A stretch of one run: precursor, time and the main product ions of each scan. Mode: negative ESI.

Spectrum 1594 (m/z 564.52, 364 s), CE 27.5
* 181.21 ... 352
* 207.17 ... 1350
* 209.22 ... 243
* 235.32 ... 797
* 281.21 ... 345
* 293.37 ... 481
* 310.31 ... 1315
* 311.37 ... 1783
* 321.35 ... 1276
* 322.45 ... 222
* 336.43 ... 3201
* 337.59 ... 834
* 338.37 ... 3760
* 339.37 ... 5176
* 340.42 ... 724
* 352.33 ... 563
* 364.46 ... 8628
* 365.50 ... 2078
* 380.39 ... 1444
* 381.39 ... 277
* 516.52 ... 1411
* 517.70 ... 413
* 532.58 ... 3340
* 533.73 ... 1456
* 534.60 ... 10000
* 535.69 ... 3735
* 546.60 ... 1013
* 547.57 ... 360

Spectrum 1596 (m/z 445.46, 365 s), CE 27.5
* 190.93 ... 981
* 295.19 ... 402
* 313.26 ... 10000
* 314.40 ... 2072
* 331.39 ... 299
* 415.36 ... 3232
* 416.46 ... 859
* 427.40 ... 1252
* 428.38 ... 421

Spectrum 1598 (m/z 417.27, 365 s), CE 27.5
* 325.26 ... 4211
* 343.29 ... 10000
* 372.12 ... 233

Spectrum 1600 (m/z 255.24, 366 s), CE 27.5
* 110.86 ... 472
* 120.87 ... 187
* 154.00 ... 77
* 156.90 ... 57
* 162.12 ... 50
* 164.89 ... 67
* 166.36 ... 141
* 171.21 ... 51
* 179.07 ... 114
* 182.11 ... 61
* 185.20 ... 78
* 192.05 ... 71
* 200.98 ... 56
* 210.21 ... 210
* 211.24 ... 543
* 212.09 ... 283
* 223.27 ... 144
* 224.13 ... 77
* 225.12 ... 169
* 226.98 ... 110
* 235.16 ... 81
* 236.29 ... 576
* 237.24 ... 1538
* 238.25 ... 247
* 255.22 ... 10000

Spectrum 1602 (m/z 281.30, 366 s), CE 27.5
* 83.18 ... 474
* 111.01 ... 355
* 113.18 ... 326
* 134.84 ... 218
* 179.13 ... 761
* 182.01 ... 458
* 183.14 ... 244
* 189.22 ... 272
* 192.99 ... 916
* 198.19 ... 307
* 208.11 ... 442
* 211.48 ... 256
* 218.18 ... 403
* 219.08 ... 533
* 222.12 ... 382
* 223.64 ... 587
* 224.35 ... 411
* 227.11 ... 226
* 234.03 ... 568
* 236.20 ... 1035
* 237.28 ... 2605
* 244.26 ... 343
* 248.19 ... 1332
* 249.11 ... 1346
* 251.21 ... 530
* 252.22 ... 340
* 253.32 ... 273
* 254.38 ... 844
* 260.58 ... 801
* 262.30 ... 10000
* 263.20 ... 9326
* 264.39 ... 1747
* 281.15 ... 9629

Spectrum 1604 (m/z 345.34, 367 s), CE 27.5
* 313.28 ... 10000
* 314.29 ... 2034
* 331.29 ... 469

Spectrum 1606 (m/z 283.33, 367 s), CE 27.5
* 82.99 ... 1849
* 109.06 ... 749
* 133.17 ... 383
* 135.03 ... 4099
* 158.99 ... 2903
* 161.08 ... 1180
* 163.01 ... 1772
* 173.08 ... 483
* 174.12 ... 10000
* 175.15 ... 717
* 185.04 ... 657
* 187.09 ... 4607
* 189.08 ... 3252
* 198.61 ... 838
* 199.22 ... 2522
* 200.10 ... 395
* 202.99 ... 859
* 210.20 ... 412
* 211.08 ... 508
* 213.11 ... 421
* 214.28 ... 638
* 225.34 ... 390
* 226.19 ... 745
* 227.25 ... 727
* 238.41 ... 419
* 239.28 ... 1000
* 241.40 ... 389
* 251.20 ... 437
* 253.04 ... 507
* 255.20 ... 692
* 263.14 ... 794
* 264.46 ... 1692
* 265.20 ... 9912
* 266.15 ... 1841
* 281.21 ... 394
* 283.20 ... 2130

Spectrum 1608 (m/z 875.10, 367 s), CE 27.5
* 712.62 ... 322
* 741.67 ... 10000
* 742.66 ... 5947
* 743.71 ... 2593

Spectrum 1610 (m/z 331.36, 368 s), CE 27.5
* 313.25 ... 10000
* 314.37 ... 2341
* 331.22 ... 490

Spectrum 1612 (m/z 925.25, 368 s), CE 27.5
* 487.20 ... 829
* 494.38 ... 411
* 663.17 ... 3357
* 664.22 ... 620
* 837.24 ... 10000
* 838.08 ... 2593
* 863.29 ... 312
* 864.10 ... 300
* 894.59 ... 219
* 903.59 ... 746

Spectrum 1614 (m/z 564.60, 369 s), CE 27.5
* 181.16 ... 299
* 207.23 ... 1228
* 209.29 ... 257
* 235.24 ... 680
* 281.28 ... 866
* 282.38 ... 240
* 293.27 ... 420
* 299.27 ... 261
* 310.43 ... 1265
* 311.38 ... 1455
* 312.42 ... 260
* 321.36 ... 1423
* 322.50 ... 298
* 336.41 ... 2795
* 337.54 ... 934
* 338.38 ... 3472
* 339.39 ... 6118
* 340.41 ... 1075
* 352.34 ... 602
* 364.41 ... 9673
* 365.46 ... 1963
* 380.36 ... 1798
* 381.45 ... 459
* 516.57 ... 1627
* 517.68 ... 764
* 532.49 ... 3977
* 533.51 ... 1475
* 534.56 ... 10000
* 535.73 ... 3467
* 546.58 ... 848
* 547.52 ... 426

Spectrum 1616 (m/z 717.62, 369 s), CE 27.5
* 255.23 ... 3730
* 256.32 ... 640
* 281.27 ... 10000
* 282.27 ... 1743
* 452.31 ... 1532
* 453.32 ... 349
* 478.32 ... 263
* 627.62 ... 3882
* 628.60 ... 909
* 701.73 ... 396

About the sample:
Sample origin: Rattus norvegicus
MS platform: Thermo Q Exactive Orbitrap
Sample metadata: material: brain tissue; method: negative mode, reversed phase C18-PFP; chromatography: Reversed phase; ACE Excel 2 C18-PFP (100 x 2.1mm, 2um)
Title: Cocaine administration and withdrawal
Repository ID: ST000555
